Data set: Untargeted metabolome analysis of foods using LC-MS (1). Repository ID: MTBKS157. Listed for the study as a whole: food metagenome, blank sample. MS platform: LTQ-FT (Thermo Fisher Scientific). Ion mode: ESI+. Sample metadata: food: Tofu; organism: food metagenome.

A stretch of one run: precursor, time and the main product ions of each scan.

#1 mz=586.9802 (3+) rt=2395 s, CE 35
245.1266|75  499.9583|170  535.1053|490  536.1728|64  549.0255|111  558.1132|46  575.6296|63  641.0383|256  641.6795|175  691.3779|72  714.6768|247  715.8604|54  749.2303|143  750.2822|44  758.2294|999  759.1310|348  831.4627|59  832.0940|114

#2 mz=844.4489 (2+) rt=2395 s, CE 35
499.6324|205  546.3977|162  564.3746|162  592.4092|159  673.3862|155  691.4419|215  722.4407|155  823.5419|224  824.5751|97  826.9727|152  835.7438|409  937.5894|187  979.8365|189  980.5657|999  981.7007|308  997.6129|558  998.6362|200  1079.5126|129

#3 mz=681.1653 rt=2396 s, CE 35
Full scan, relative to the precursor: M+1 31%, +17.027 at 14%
271.0796|989  433.2062|610  475.2255|24  484.1602|13  501.1941|20  519.1835|999  595.1443|109  631.1963|21  637.3057|12  640.8473|20  645.5733|16  649.6718|36  658.2960|16  662.9846|49  668.9405|34  670.0959|19  672.0437|21  673.1702|24

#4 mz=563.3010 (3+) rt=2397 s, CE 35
245.0843|66  476.2715|186  499.5532|283  500.5610|31  549.1315|289  549.9985|50  592.3370|36  605.6550|264  606.6359|66  679.2488|161  680.0253|51  691.3813|47  713.7437|187  714.5465|45  722.7651|999  723.6530|264  796.2330|98  797.0092|64

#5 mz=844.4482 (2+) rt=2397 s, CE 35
499.5286|330  546.3525|123  574.3419|110  592.3397|257  678.9279|109  691.4711|180  722.3825|150  823.5627|278  824.5389|152  835.8443|528  937.6752|207  979.8594|245  980.5816|999  981.7122|366  997.6025|676  998.6526|264  1079.6694|108  1513.7050|132

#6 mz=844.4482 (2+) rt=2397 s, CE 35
499.4929|257  564.4440|140  592.3568|325  673.3284|117  691.4554|239  722.6484|165  823.4620|297  826.5788|136  835.8518|691  836.6278|208  934.6455|120  937.6393|254  979.8300|207  980.5606|999  981.6212|497  997.5731|699  998.5720|307  1513.5710|124

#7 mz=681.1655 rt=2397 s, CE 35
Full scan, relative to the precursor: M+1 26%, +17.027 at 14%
271.1506|999  398.7740|21  433.1511|629  492.6865|22  500.2527|21  515.3076|31  519.1716|893  563.6552|32  595.1394|153  605.5585|20  636.8412|34  648.8954|19  655.4678|36  659.6004|26  660.7379|18  663.1275|74  666.0920|18  673.3702|18

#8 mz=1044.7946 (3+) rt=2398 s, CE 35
1027.6125|169  1053.4969|108  1124.2345|88  1915.7050|82  1921.7742|81  1927.0521|339  1928.0002|263  1938.9402|207  1939.7186|358  1940.8746|601  1944.0746|597  1974.4685|91  1978.6658|138  1985.8951|472  1990.6910|584  1992.6368|999  1997.2782|235  1998.9104|108

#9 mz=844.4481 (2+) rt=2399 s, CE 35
499.3254|197  546.3779|123  574.4749|131  592.4026|218  691.3651|277  722.4907|130  823.4464|249  824.5134|120  829.8301|135  835.6046|256  836.2451|269  934.6621|123  937.6856|284  980.6072|999  981.6789|421  997.6486|568  998.6072|224  1079.5918|145

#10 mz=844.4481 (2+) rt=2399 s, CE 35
499.5626|297  546.3801|151  564.3365|115  574.3826|166  592.2941|185  691.4240|287  823.5323|261  826.8717|121  835.5163|253  836.1773|380  934.3318|113  937.5755|207  979.7361|146  980.5978|999  981.5479|411  997.6270|643  998.5964|274  1513.8657|138

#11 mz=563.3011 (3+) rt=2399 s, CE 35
245.1727|63  476.4288|226  499.8254|333  549.2336|365  550.1494|63  605.7863|245  606.5956|78  679.6082|173  680.6099|48  691.4086|42  714.0003|193  714.6238|41  715.2271|39  722.9599|999  723.7061|416  787.7309|49  796.5623|135  797.2309|65

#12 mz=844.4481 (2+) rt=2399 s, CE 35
499.5405|262  546.4429|153  549.0312|119  592.3354|223  679.1990|133  691.4212|324  722.6359|161  823.5099|355  824.4002|153  835.7770|694  836.6894|121  937.5515|207  938.6058|130  980.5537|999  981.5817|436  982.7040|113  997.5523|719  998.6197|339

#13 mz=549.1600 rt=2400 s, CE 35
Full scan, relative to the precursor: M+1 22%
255.1006|427  417.0373|999  540.3025|10

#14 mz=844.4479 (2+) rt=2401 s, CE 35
499.4567|221  546.4852|157  592.3978|301  691.4530|261  722.6903|170  823.5285|239  824.5306|117  826.6155|132  836.1096|625  934.6003|135  937.5146|220  979.7808|141  980.5926|999  981.5923|559  997.6323|728  998.7207|343  1079.7817|133  1142.6710|111

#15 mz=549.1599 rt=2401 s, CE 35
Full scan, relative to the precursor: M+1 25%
255.0964|443  417.0347|999

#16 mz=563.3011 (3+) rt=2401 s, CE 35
245.0427|72  476.5361|255  499.6987|333  500.5977|61  549.3032|390  550.1544|71  605.8007|263  606.5840|74  679.4138|186  680.1347|56  691.4185|37  692.4680|37  713.9742|188  714.7974|60  722.9523|999  723.6957|462  796.4799|129  797.1917|71

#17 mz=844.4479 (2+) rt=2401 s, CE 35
499.4763|291  546.4567|283  564.4174|172  592.3182|331  673.3510|158  691.4104|274  722.6929|189  823.4530|408  824.5738|232  835.8764|696  836.6757|444  937.5815|313  938.5776|188  980.5875|999  981.5954|710  982.5579|252  997.6392|835  998.6567|360

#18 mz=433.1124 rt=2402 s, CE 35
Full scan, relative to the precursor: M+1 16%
271.0966|999  415.1543|20  423.7900|22  425.2407|10

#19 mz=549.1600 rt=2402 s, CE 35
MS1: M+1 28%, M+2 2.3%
255.1410|389  417.0878|999

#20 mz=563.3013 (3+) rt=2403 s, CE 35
245.0587|63  476.4534|188  499.3499|108  499.9770|180  549.2651|276  550.0411|76  605.8488|249  606.6008|86  679.4008|172  680.1570|62  713.9323|184  714.6675|52  722.5057|133  723.1854|999  724.1409|123  787.7391|42  796.5909|109  797.6498|34

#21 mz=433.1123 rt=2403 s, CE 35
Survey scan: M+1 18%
271.0979|999  324.1154|10  415.3029|12

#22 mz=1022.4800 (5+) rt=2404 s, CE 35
991.5745|125  993.1147|88  998.0624|61  1008.7428|67  1176.0012|71  1219.6802|231  1224.1787|999  1240.2004|85  1240.8408|70  1245.1173|72  1247.6288|113  1249.6582|430  1252.0854|202  1916.3805|81  1945.0612|85  1974.8087|78  1986.9539|178  1999.9032|879

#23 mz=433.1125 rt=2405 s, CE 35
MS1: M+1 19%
271.1079|999

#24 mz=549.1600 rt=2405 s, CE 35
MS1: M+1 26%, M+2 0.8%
255.1296|381  256.0781|98  417.0270|999  418.0999|304  532.2402|54

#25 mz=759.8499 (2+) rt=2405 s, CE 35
621.3642|72  650.9039|183  657.9001|83  693.4362|181  694.4770|145  698.5660|167  707.3677|999  724.1952|76  728.9105|69  741.9194|384  745.8226|138  750.7794|78  840.3657|95  905.5318|120  1089.6426|128  1158.6565|69  1176.4888|102  1300.5221|182

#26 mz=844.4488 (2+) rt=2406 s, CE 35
499.2916|185  546.4843|179  574.3477|159  592.2898|409  679.1205|177  691.3818|279  823.5593|478  824.5341|144  827.2630|170  835.8076|664  836.6505|219  937.6560|263  979.3975|209  980.5728|999  981.6490|552  982.4911|196  997.6416|681  998.6003|441

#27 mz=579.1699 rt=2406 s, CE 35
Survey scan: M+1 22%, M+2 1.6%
227.0526|14  255.0619|999  285.1577|264  417.0996|61  447.0806|127  544.8775|11  561.1792|11

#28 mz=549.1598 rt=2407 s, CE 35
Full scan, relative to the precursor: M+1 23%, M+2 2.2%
255.0732|384  256.1714|87  417.0333|999  418.0413|286  532.2073|39

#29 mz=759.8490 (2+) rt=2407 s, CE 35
650.7331|114  686.1997|72  693.3181|160  698.2491|312  703.3294|124  707.3089|999  710.3295|125  727.7303|114  741.8165|308  742.5504|178  745.8680|105  750.9384|214  778.4137|102  871.2477|76  887.3982|103  1148.4221|93  1176.8110|79  1300.6295|146

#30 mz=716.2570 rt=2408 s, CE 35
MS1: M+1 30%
206.9716|110  223.1532|372  224.9099|72  312.1225|798  329.9851|999  387.1158|134  420.3009|88  449.3655|122  564.6923|60  602.2529|62  658.4062|110  662.2819|136  665.3965|103  674.2480|144  680.1329|426  686.6343|155  697.2155|87  698.1694|413

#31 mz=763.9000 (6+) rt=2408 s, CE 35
722.5546|35  723.1563|24  730.4514|76  733.3079|999  734.4273|52  738.3849|66  739.4592|27  806.0711|26  834.5845|41  876.0591|36  879.7117|480  917.5213|109  1914.2551|67  1950.6512|43  1960.1003|47  1990.7883|25  1998.5153|72  1999.4672|28

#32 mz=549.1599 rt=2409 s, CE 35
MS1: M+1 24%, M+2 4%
255.0638|341  256.1822|96  417.0250|999  418.1288|279  532.1561|52

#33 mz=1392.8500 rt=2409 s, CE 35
1318.2615|183  1331.0824|159  1344.7587|474  1349.5377|290  1350.2745|180  1351.8369|360  1358.9592|242  1359.7847|186  1361.9978|495  1363.6350|392  1366.0259|261  1367.9036|188  1370.7732|415  1373.6553|999  1374.7908|266  1375.3953|204  1376.4586|169  1377.7588|204

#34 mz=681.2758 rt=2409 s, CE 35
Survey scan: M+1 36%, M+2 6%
271.3216|48  301.0979|109  313.1269|40  319.1741|104  337.2058|133  344.9974|29  479.3311|17  519.0821|62  522.1437|18  629.9698|22  631.0967|96  634.6491|19  645.1953|572  645.9901|23  649.1887|44  662.7902|187  663.4440|999  672.4970|21

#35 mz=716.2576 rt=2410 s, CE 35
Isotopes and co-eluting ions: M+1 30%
223.0075|298  224.9271|53  294.9955|42  312.1859|552  330.0830|999  427.4747|39  574.4498|58  629.3530|54  640.3237|70  647.8568|67  672.5640|50  679.1672|44  680.1760|101  685.5648|113  686.2082|36  690.0655|43  698.2479|303  700.0483|87

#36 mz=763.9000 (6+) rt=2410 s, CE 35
713.7315|25  722.7436|60  730.0117|92  730.7396|21  733.3159|999  734.6838|37  738.9711|27  745.3223|24  821.1390|20  826.7114|29  875.8747|25  879.7567|468  888.8243|22  917.6971|37  1969.7947|36  1970.6760|55  1975.1893|60  1980.8162|33

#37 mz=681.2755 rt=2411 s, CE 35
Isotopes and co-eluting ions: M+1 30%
259.1471|29  271.0928|20  301.2314|73  313.2209|17  319.2037|171  337.0887|158  344.9893|43  433.1613|19  519.3293|32  626.2858|20  630.6877|37  631.3339|91  641.6014|36  645.1791|554  649.1325|75  653.0616|25  663.2676|999  665.7279|32

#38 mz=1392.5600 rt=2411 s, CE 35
809.6484|87  1051.3857|135  1261.2632|169  1302.2061|554  1331.3174|299  1337.5397|604  1342.3656|107  1344.2460|102  1349.8477|110  1351.4492|325  1358.3402|999  1365.3602|737  1369.1755|894  1372.6421|343  1373.3057|942  1374.6658|122  1376.9996|155  1380.2520|85

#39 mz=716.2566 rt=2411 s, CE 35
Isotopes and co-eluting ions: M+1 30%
207.1190|28  222.9962|406  312.1181|746  330.0356|999  387.3395|33  402.2952|41  536.5081|38  541.4064|37  554.1533|55  584.1601|46  644.6077|29  649.4420|41  662.2417|113  680.2382|235  680.9384|54  691.0353|31  696.2668|39  698.1132|334

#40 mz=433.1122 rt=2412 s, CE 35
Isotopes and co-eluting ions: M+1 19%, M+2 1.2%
271.0879|999  272.1718|621

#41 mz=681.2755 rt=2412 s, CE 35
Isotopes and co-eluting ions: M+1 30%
301.1769|71  302.2752|65  319.2000|114  320.2507|62  337.0488|141  338.1228|91  520.4186|27  631.1002|128  632.1304|109  632.7556|26  635.7881|26  637.5157|26  645.2502|306  646.2763|516  650.2608|57  663.2445|362  664.2740|999  669.9830|52

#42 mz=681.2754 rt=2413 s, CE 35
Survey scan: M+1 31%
259.1465|14  271.0346|20  301.1458|84  313.1490|12  319.2485|157  337.1289|152  433.1675|16  631.1545|112  645.1568|472  648.8427|29  649.4582|33  663.2775|999

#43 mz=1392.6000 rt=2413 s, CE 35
1329.8643|211  1334.7471|186  1336.8821|224  1346.6323|194  1353.9495|248  1358.6667|339  1361.6122|999  1362.6984|232  1366.1833|269  1366.7871|338  1369.6233|354  1370.6742|214  1371.4021|236  1373.6420|448  1374.5670|224  1375.6506|252  1376.4449|280  1378.6694|230

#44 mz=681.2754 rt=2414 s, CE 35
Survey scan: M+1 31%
271.2544|25  301.3043|106  302.1566|82  319.0656|27  337.0998|191  338.1201|37  361.1401|32  512.6599|27  598.9030|26  609.0463|30  632.0379|109  645.1632|110  646.3307|575  649.6962|70  660.5814|106  663.8362|474  664.4714|999  673.4334|80

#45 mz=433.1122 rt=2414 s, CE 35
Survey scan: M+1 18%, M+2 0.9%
204.9611|13  271.1626|946  272.0992|999

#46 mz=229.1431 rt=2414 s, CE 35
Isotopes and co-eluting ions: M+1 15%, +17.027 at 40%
146.8463|40  154.9390|11  168.9486|86  181.0365|13  193.1100|127  208.1773|13  211.0621|999  212.0452|12

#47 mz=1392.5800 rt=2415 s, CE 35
485.4238|536  768.0629|283  774.1437|406  1055.4076|344  1266.7753|999  1322.8049|665  1358.6960|315  1365.3774|284  1377.4536|256

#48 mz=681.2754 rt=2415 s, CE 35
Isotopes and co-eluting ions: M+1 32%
301.1595|79  302.0240|26  319.1493|136  320.0860|58  337.0294|214  338.1622|70  345.0626|27  519.5944|28  593.0938|22  631.0822|87  632.1486|114  645.1010|269  646.2555|537  649.1317|52  650.3538|28  655.9525|35  663.2971|550  664.2841|999

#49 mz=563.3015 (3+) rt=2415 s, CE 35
217.1141|64  245.1180|98  476.2509|278  499.5455|535  500.4675|50  549.0475|537  550.0255|91  592.4338|46  605.6192|385  679.2698|277  691.3570|97  713.7273|244  714.5369|79  722.5020|999  723.1295|856  724.0283|44  796.2873|173  797.1489|44

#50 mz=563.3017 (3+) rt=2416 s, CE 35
217.0633|26  245.0538|43  332.3657|18  476.2034|130  499.5118|249  534.7282|22  549.0667|296  592.2731|37  605.4763|115  606.1221|79  678.9921|109  679.6209|81  691.3752|31  713.7441|196  722.6778|999  723.5679|55  787.2256|31  796.2199|127

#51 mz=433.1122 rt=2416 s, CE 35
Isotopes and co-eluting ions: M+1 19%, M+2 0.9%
271.0946|999  272.0866|779

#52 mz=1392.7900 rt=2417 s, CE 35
1289.1836|82  1293.9879|80  1327.0179|78  1331.1332|158  1340.1140|108  1346.8138|176  1354.2854|147  1355.5831|246  1356.8672|394  1361.6316|249  1364.2546|237  1365.5383|77  1366.2701|249  1370.3398|905  1372.4093|169  1373.5631|999  1374.6665|155  1378.8303|88

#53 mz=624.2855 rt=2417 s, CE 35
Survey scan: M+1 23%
209.0987|947  227.0207|300  341.3044|210  382.0671|194  441.9227|195  457.0648|999  471.8316|331  475.0019|661  503.0419|217  512.0063|253  522.0618|440  580.2553|162  598.2720|461  603.9523|296  605.3954|225  606.1700|167  609.0532|183  614.2946|172

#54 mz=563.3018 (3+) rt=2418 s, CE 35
217.1437|37  245.1229|78  476.2080|215  499.4573|383  525.2654|44  534.6376|69  549.0981|463  592.2052|33  605.6669|410  678.9838|187  679.6768|140  691.4406|74  713.5128|161  714.2175|114  722.4813|999  723.1099|736  787.1019|42  796.3451|184

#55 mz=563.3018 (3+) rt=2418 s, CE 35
217.1373|26  245.1115|46  332.1785|24  476.2934|129  499.3913|160  500.1126|149  549.1078|324  605.5721|289  606.5381|27  679.1876|197  691.4443|53  713.8205|188  722.7314|999  723.5876|181  787.4014|37  796.3436|133  797.1151|44  801.3248|25

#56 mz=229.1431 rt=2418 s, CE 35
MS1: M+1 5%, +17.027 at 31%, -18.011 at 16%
128.9391|21  146.9485|25  155.0119|11  166.9726|16  168.9967|20  181.1293|11  193.1409|98  211.0590|999  212.2611|14

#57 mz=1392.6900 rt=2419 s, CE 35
1272.9667|116  1337.0803|117  1349.8013|119  1351.9473|183  1353.7000|155  1355.1548|156  1358.4800|153  1361.5410|999  1363.1898|409  1364.2817|173  1367.4055|372  1370.4724|339  1371.7991|208  1372.8690|501  1373.7937|724  1374.4536|201  1375.3713|565  1376.7894|336

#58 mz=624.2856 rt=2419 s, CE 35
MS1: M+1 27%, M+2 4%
209.1401|999  341.0776|119  345.1876|209  439.2039|153  456.2359|146  457.1070|394  466.1539|149  467.0012|136  471.8388|221  474.9719|559  489.2927|118  539.5569|182  588.1266|316  591.4088|127  594.0212|232  605.0800|136  606.2088|307  613.4678|149

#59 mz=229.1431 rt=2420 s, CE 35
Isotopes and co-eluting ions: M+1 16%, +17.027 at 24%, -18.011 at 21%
147.0271|24  154.9870|13  171.1398|29  181.1088|31  183.1289|32  186.7815|20  193.0854|102  201.1915|22  211.0421|999  212.1714|18

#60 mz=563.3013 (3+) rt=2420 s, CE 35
217.0355|66  245.1578|152  451.3649|61  476.1998|269  499.5356|396  534.5143|44  549.0724|415  605.5996|390  606.5997|38  679.1846|308  691.3458|58  713.6127|259  714.3530|81  722.4659|882  723.1953|999  724.3993|38  796.3969|207  801.0558|38

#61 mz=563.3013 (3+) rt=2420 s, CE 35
245.1611|57  476.0212|78  476.6248|68  499.5554|240  534.6593|34  549.1248|275  549.9992|32  592.2333|34  605.6172|194  678.9591|109  679.7309|99  691.3706|36  713.8264|191  722.7138|999  723.6231|156  787.6307|42  796.2899|156  797.0959|33

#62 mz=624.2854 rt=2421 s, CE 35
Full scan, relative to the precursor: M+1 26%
209.0338|999  345.0566|180  415.8856|157  438.8848|150  442.4196|199  456.8330|503  465.8534|698  472.0402|204  474.9951|885  529.0471|220  539.9089|625  580.0944|217  586.4651|691  591.7318|237  602.4175|221  604.3571|151  605.1418|275  606.2822|149

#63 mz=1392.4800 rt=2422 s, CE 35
1017.0162|238  1332.8276|305  1336.6702|277  1339.7439|502  1342.6077|213  1354.1508|276  1359.2537|249  1361.4944|445  1363.7471|228  1365.1855|182  1366.3170|308  1367.3213|386  1368.9651|235  1370.4468|999  1373.2095|283  1373.8595|206  1375.4733|360  1378.6794|259

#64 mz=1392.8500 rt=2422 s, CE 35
1334.2949|215  1336.2502|269  1338.0729|217  1338.7328|397  1339.8506|269  1348.8159|298  1353.3572|326  1354.9587|225  1356.2064|320  1357.1350|213  1359.3008|579  1361.4186|622  1362.4233|415  1367.7859|820  1370.4392|596  1371.2230|251  1373.6285|999  1375.8579|635

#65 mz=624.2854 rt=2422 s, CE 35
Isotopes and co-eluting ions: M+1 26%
209.1687|595  210.2346|696  299.2853|559  326.9706|371  422.1116|255  431.0609|254  432.1541|728  445.1216|701  458.0819|629  485.9944|288  497.8577|424  503.6560|586  508.8602|567  573.0217|999  587.5174|656  592.4855|658  603.5478|317  606.3294|406

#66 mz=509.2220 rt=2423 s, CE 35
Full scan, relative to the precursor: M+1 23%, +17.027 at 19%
165.2043|184  217.2353|87  224.9823|360  243.0644|862  312.9895|111  317.0375|185  329.1506|111  347.0803|542  351.2459|344  369.1061|113  387.0493|999  394.0263|147  418.8991|115  473.2559|278  478.3600|185  490.0053|164  491.1451|794  499.8760|360

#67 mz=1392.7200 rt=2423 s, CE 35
1127.6008|355  1203.7505|372  1317.3965|396  1325.2544|257  1341.1624|163  1348.4971|235  1351.3542|425  1355.7080|292  1357.8574|211  1358.8018|853  1361.2386|370  1361.8964|311  1364.9537|530  1366.0762|231  1373.1392|255  1374.0166|243  1374.7070|999  1377.1812|235

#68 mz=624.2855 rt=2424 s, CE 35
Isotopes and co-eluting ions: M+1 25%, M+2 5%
209.1895|543  341.3956|579  406.7744|227  439.0872|238  475.1664|640  476.1471|667  513.4293|230  539.4788|236  541.3961|261  587.1403|360  588.2554|299  597.3738|341  599.2603|217  601.3332|529  605.7669|879  606.8342|999  608.5674|265  616.3067|314

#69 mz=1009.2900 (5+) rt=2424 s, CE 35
960.7269|296  982.9376|311  986.5876|504  1158.3301|233  1170.2380|288  1172.9187|283  1200.0557|239  1200.8132|693  1205.1938|352  1207.2324|232  1228.3274|634  1232.6309|483  1233.4811|333  1882.7975|519  1971.9430|999  1974.4120|505  1992.7797|413  1999.3029|302

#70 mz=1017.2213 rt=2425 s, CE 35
843.4204|207  873.7965|289  939.1334|122  963.9861|382  965.1624|175  969.3612|156  979.3254|342  981.9232|560  983.2074|371  984.8606|163  985.6519|409  996.3047|999

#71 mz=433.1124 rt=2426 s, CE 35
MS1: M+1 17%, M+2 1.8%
271.0862|999

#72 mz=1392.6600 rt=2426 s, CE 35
454.3718|190  555.5753|208  668.4875|169  1268.2178|390  1270.0745|165  1279.7921|441  1324.9313|562  1329.7212|829  1343.7460|326  1357.3340|420  1362.1980|326  1367.3318|623  1368.3849|401  1370.3656|999  1372.2983|466  1373.6660|358  1374.2756|165  1377.2823|466

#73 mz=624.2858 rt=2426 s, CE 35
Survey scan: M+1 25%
191.9880|395  208.9472|651  209.9874|843  497.8292|434  499.4482|446  526.7614|593  540.2278|722  587.3847|356  589.0948|783  592.6081|345  594.7162|339  600.7300|439  605.4378|494  607.5766|505  610.2767|396  613.2989|386  614.2606|919  616.1446|999

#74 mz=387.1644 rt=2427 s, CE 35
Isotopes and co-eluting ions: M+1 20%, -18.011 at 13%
126.9994|20  137.0624|45  144.8517|26  147.0073|62  161.0310|388  163.0061|22  164.9771|562  178.9268|33  188.9263|194  197.1988|64  207.0645|999  224.9528|618  255.0985|20  326.0211|19  333.1818|40  343.3193|29  351.1130|72  369.3022|549
